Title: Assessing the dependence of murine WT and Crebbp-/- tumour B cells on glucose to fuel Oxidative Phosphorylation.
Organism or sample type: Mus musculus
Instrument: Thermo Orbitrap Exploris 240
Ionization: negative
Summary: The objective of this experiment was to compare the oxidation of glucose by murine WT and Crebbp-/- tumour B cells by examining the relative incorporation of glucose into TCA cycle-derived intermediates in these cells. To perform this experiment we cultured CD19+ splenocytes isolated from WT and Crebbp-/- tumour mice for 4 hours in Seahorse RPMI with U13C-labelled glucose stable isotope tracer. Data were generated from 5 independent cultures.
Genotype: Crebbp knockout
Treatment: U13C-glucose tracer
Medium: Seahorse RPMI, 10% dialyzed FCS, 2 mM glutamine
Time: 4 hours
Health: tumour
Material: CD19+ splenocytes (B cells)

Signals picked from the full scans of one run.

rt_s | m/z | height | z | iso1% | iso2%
336 | 355.098 | 3.0e5 | - | - | -
336 | 79.957 | 1.0e5 | - | - | -
338 | 125.036 | 5.3e4 | - | - | -
339 | 106.041 | 3.7e5 | - | - | -
339 | 107.036 | 8.8e4 | - | - | -
339 | 207.050 | 3.8e4 | - | - | -
340 | 379.138 | 7.5e4 | - | - | -
341 | 145.053 | 2.9e5 | - | - | -
342 | 408.200 | 1.2e5 | 1 | 28 | -
342 | 165.058 | 9.0e4 | - | - | -
342 | 405.190 | 4.8e4 | - | - | -
342 | 449.183 | 4.7e4 | - | - | -
343 | 238.095 | 7.0e5 | 1 | 19 | 13
343 | 301.090 | 4.4e5 | 1 | 17 | 11
343 | 272.883 | 1.3e5 | - | - | -
343 | 237.091 | 1.2e5 | - | - | -
343 | 378.109 | 1.2e5 | 1 | 30 | -
343 | 183.082 | 1.0e5 | - | - | -
343 | 366.035 | 8.7e4 | - | - | -
343 | 300.087 | 5.1e4 | - | - | -
343 | 375.099 | 5.0e4 | - | - | -
344 | 145.053 | 3.3e5 | 1 | 18 | 12
344 | 235.085 | 2.8e5 | 1 | 23 | -
344 | 116.072 | 2.7e5 | - | - | -
344 | 298.080 | 1.7e5 | 1 | 22 | -
344 | 233.078 | 6.2e4 | - | - | -
345 | 139.007 | 3.4e5 | - | - | -
345 | 274.071 | 7.0e4 | - | - | -
345 | 410.099 | 4.9e4 | - | - | -
346 | 298.087 | 1.6e5 | - | - | -
346 | 527.133 | 4.7e4 | - | - | -
347 | 357.094 | 3.9e4 | - | - | -
348 | 254.015 | 2.0e5 | - | - | -
348 | 123.116 | 1.1e5 | - | - | -
348 | 165.058 | 1.1e5 | - | - | -
348 | 272.019 | 1.0e5 | - | - | -
348 | 235.954 | 9.1e4 | - | - | -
348 | 335.210 | 8.2e4 | - | - | -
348 | 191.035 | 4.7e4 | - | - | -
349 | 318.021 | 2.0e5 | 1 | 19 | 86
349 | 96.977 | 1.1e5 | - | - | -
349 | 261.113 | 4.1e4 | - | - | -
349 | 422.172 | 3.7e4 | - | - | -
349 | 80.917 | 6.9e5 | - | - | -
349 | 632.256 | 1.8e5 | - | - | -
349 | 315.011 | 7.8e4 | - | - | -
349 | 317.009 | 7.1e4 | - | - | -
350 | 206.047 | 5.2e5 | - | - | -
350 | 200.023 | 1.9e5 | - | - | -
350 | 167.054 | 7.7e4 | - | - | -
350 | 399.124 | 6.4e4 | - | - | -
350 | 122.968 | 4.1e4 | - | - | -
351 | 78.919 | 7.8e5 | - | - | -
351 | 288.058 | 7.9e4 | - | - | -
351 | 461.129 | 7.2e4 | - | - | -
351 | 271.949 | 3.8e4 | - | - | -
352 | 463.127 | 7.3e4 | - | - | -
352 | 253.884 | 4.7e4 | - | - | -
352 | 230.078 | 3.9e4 | - | - | -
353 | 254.882 | 4.3e5 | - | - | -
353 | 140.919 | 1.6e5 | - | - | -
353 | 255.882 | 4.2e4 | - | - | -
353 | 209.091 | 3.8e4 | - | - | -
353 | 256.879 | 3.7e4 | - | - | -
354 | 270.946 | 5.3e5 | - | - | -
354 | 142.917 | 1.6e5 | - | - | -
354 | 183.082 | 1.3e5 | - | - | -
354 | 290.007 | 1.3e5 | - | - | -
354 | 90.971 | 1.1e5 | - | - | -
354 | 332.859 | 9.3e4 | - | - | -
354 | 304.680 | 6.4e4 | - | - | -
354 | 306.678 | 4.7e4 | - | - | -
354 | 194.940 | 3.8e4 | - | - | -
354 | 302.683 | 3.7e4 | - | - | -
355 | 272.944 | 6.0e5 | 1 | 6 | -
355 | 252.884 | 3.9e5 | - | - | -
355 | 292.005 | 1.2e5 | - | - | -
355 | 330.861 | 1.0e5 | - | - | -
355 | 222.765 | 7.3e4 | - | - | -
356 | 250.037 | 1.7e5 | - | - | -
356 | 290.029 | 9.7e4 | - | - | -
356 | 312.011 | 6.9e4 | - | - | -
356 | 254.933 | 6.2e4 | - | - | -
356 | 252.935 | 5.4e4 | - | - | -
356 | 224.763 | 3.9e4 | - | - | -
356 | 271.960 | 3.8e4 | - | - | -
357 | 269.962 | 4.8e4 | - | - | -
358 | 151.061 | 7.6e4 | - | - | -
358 | 168.059 | 4.4e4 | - | - | -
359 | 165.058 | 1.0e5 | - | - | -
359 | 156.078 | 7.4e4 | - | - | -
362 | 165.019 | 3.2e5 | - | - | -
362 | 421.168 | 1.8e5 | - | - | -
362 | 300.039 | 1.6e5 | - | - | -
362 | 87.020 | 3.9e4 | - | - | -
362 | 343.063 | 2.7e5 | - | - | -
362 | 165.058 | 1.1e5 | - | - | -
362 | 236.005 | 6.1e4 | - | - | -
362 | 164.035 | 5.5e4 | - | - | -
362 | 179.035 | 4.2e4 | - | - | -
